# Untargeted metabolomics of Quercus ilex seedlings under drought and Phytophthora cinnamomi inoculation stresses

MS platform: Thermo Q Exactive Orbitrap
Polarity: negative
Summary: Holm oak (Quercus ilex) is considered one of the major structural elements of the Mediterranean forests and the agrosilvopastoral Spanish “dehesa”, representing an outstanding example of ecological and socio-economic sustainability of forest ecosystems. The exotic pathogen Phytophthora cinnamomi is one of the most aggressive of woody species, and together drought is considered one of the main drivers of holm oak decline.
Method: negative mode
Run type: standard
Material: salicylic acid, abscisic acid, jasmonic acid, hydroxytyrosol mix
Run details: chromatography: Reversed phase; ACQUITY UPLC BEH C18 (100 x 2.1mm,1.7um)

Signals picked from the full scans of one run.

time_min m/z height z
0.04 96.9694 7.4e7 1
0.04 232.9439 1.4e6 -
0.05 235.9257 8.6e6 -
0.05 112.9894 2.0e6 -
0.09 309.8789 1.4e6 -
0.15 142.9747 2.3e6 -
0.15 96.9599 2.2e6 -
0.17 112.9853 3.1e8 -
0.19 216.9280 5.7e6 -
0.19 96.9601 2.1e6 -
0.20 164.9567 9.5e6 -
0.20 78.9589 5.2e6 -
0.21 96.9694 6.8e7 -
0.25 91.0035 8.1e6 -
0.27 142.9748 2.3e6 -
0.30 91.0035 8.9e6 -
0.31 78.9589 5.3e6 -
0.31 96.9600 2.3e6 -
0.34 96.9694 6.5e7 -
0.37 112.9817 2.8e6 -
0.37 231.9312 1.8e6 -
0.38 280.9254 1.7e6 -
0.38 100.9334 1.2e6 -
0.38 308.9261 1.1e6 -
0.38 264.9096 1.1e6 -
0.39 178.9775 5.4e7 1
0.39 206.9725 2.9e7 1
0.39 212.9384 8.3e6 -
0.39 246.9648 7.5e6 -
0.39 150.9826 7.1e6 -
0.39 184.9434 5.6e6 -
0.39 256.9548 5.2e6 -
0.39 228.9597 2.6e6 -
0.39 218.9699 1.8e6 -
0.41 174.9558 3.5e7 1
0.41 272.8986 9.1e6 -
0.41 158.9783 8.7e6 1
0.41 190.9282 7.1e6 -
0.41 226.9273 6.5e6 -
0.41 146.9384 3.6e6 -
0.41 210.9497 1.7e6 -
0.41 152.9783 1.5e6 -
0.41 146.9610 1.2e6 -
0.41 180.8994 1.1e6 -
0.42 242.9431 2.1e6 -
0.42 172.9576 1.4e6 -
0.44 310.9305 1.5e6 -
0.44 102.9566 1.5e6 -
0.45 248.9602 5.4e7 1
0.45 180.9728 2.7e7 1
0.45 254.9261 7.7e6 -
0.45 322.9132 5.5e6 -
0.45 264.9340 5.3e6 -
0.45 390.9008 3.5e6 -
0.45 128.9594 2.7e6 -
0.45 300.9314 2.4e6 -
0.45 371.9002 1.4e6 -
0.45 338.8870 1.3e6 -
0.46 164.9567 1.8e7 1
0.46 232.9441 7.8e6 1
0.48 284.9155 1.9e6 -
0.48 172.9576 1.7e6 -
0.49 239.9027 1.8e6 -
0.49 140.9859 1.6e6 -
0.49 335.8904 1.3e6 -
0.50 140.9764 3.3e6 -
0.50 215.0095 3.2e6 -
0.50 160.9353 2.7e6 -
0.50 105.0170 2.7e6 -
0.50 285.9081 1.9e6 1
0.50 166.9727 1.5e6 -
0.50 104.0207 1.3e6 -
0.50 219.0097 1.2e6 -
0.50 138.9873 1.1e6 -
0.50 200.9432 1.1e6 -
0.52 112.9854 3.5e8 1
0.52 96.9694 7.0e7 -
0.52 78.9589 4.5e6 -
0.52 110.9757 1.3e6 -
0.52 291.8742 1.2e6 -
0.52 205.9320 1.1e6 -
0.53 100.9334 1.8e6 -
0.53 221.9464 1.3e6 -
0.56 112.9895 2.1e6 -
0.56 117.9285 1.8e6 1
0.57 116.9283 1.4e7 -
0.60 216.9281 6.2e6 -
0.60 196.8942 2.8e6 -
0.61 96.9694 7.6e7 1
0.61 194.9462 1.3e7 -
0.61 78.9589 5.7e6 -
0.61 176.9357 5.3e6 -
0.61 142.9748 2.3e6 -
0.61 314.9048 2.1e6 -
0.61 204.9019 1.9e6 -
0.61 198.9176 1.1e6 -
0.63 241.8917 6.4e6 -
0.63 207.9309 5.8e6 -
0.63 247.8574 1.4e6 -
0.65 309.8790 1.7e6 -
